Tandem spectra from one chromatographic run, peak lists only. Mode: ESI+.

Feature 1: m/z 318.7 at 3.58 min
{"peaks": [[110.1,27],[120.1,100],[121.1,26],[156.1,64],[158.1,16],[159.1,16],[175.1,12],[251.3,12],[289.9,10],[307.4,11]]}

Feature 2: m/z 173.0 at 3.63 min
{"peaks": [[116.0,27],[116.9,59],[125.0,25],[134.0,46],[134.9,51],[135.9,28],[139.0,80],[143.0,100],[153.0,27],[157.0,82]]}

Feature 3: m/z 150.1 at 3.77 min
{"peaks": [[91.1,6],[114.9,6],[116.9,6],[120.1,32],[134.1,33],[135.0,7],[135.1,100],[136.1,14],[148.1,5],[150.1,8]]}

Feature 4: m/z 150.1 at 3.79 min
{"peaks": [[91.1,6],[94.0,6],[101.0,6],[105.1,9],[117.1,8],[120.1,9],[134.1,60],[135.1,100],[136.1,10],[150.1,29]]}

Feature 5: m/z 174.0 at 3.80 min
{"peaks": [[90.0,24],[109.0,26],[116.0,25],[116.5,24],[117.0,39],[125.0,61],[134.0,50],[139.0,98],[143.0,74],[157.0,100]]}

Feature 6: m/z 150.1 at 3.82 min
{"peaks": [[61.8,5],[105.8,4],[120.1,20],[121.1,4],[122.1,8],[134.1,41],[135.1,100],[136.1,7],[137.1,4],[150.1,13]]}

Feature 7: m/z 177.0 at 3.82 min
{"peaks": [[121.0,42],[122.9,76],[133.9,18],[139.0,23],[141.0,39],[157.0,37],[159.0,100],[169.0,32],[175.0,61],[177.0,85]]}

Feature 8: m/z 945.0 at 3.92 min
{"peaks": [[115.0,34],[294.2,34],[461.0,30],[737.1,32],[777.6,40],[785.6,31],[891.7,28],[945.0,100],[945.3,28],[945.4,29]]}

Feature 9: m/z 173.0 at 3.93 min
{"peaks": [[98.0,55],[125.0,77],[134.0,77],[139.0,84],[143.0,40],[145.0,35],[154.0,42],[157.0,100],[171.0,38],[173.0,64]]}

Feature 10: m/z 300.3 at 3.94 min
{"peaks": [[140.1,100],[141.1,27],[171.6,23],[199.1,22],[207.7,42],[242.9,22],[252.9,22],[263.7,21],[270.9,25],[275.4,22]]}

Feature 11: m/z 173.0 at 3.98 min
{"peaks": [[116.0,21],[116.9,40],[125.0,19],[134.0,37],[139.0,49],[143.0,56],[153.0,40],[157.0,100],[164.0,19],[173.0,19]]}

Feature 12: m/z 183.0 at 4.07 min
{"peaks": [[98.0,19],[99.9,24],[101.0,20],[107.0,19],[116.0,24],[133.9,20],[134.0,53],[134.9,39],[143.0,100],[173.5,25]]}

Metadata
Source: Acropora yongei
MS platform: maXis
Material: coral tissue extract
Extract: 70% methanol
Method: C18 UPLC, positive ESI, maXis Q-TOF
Study: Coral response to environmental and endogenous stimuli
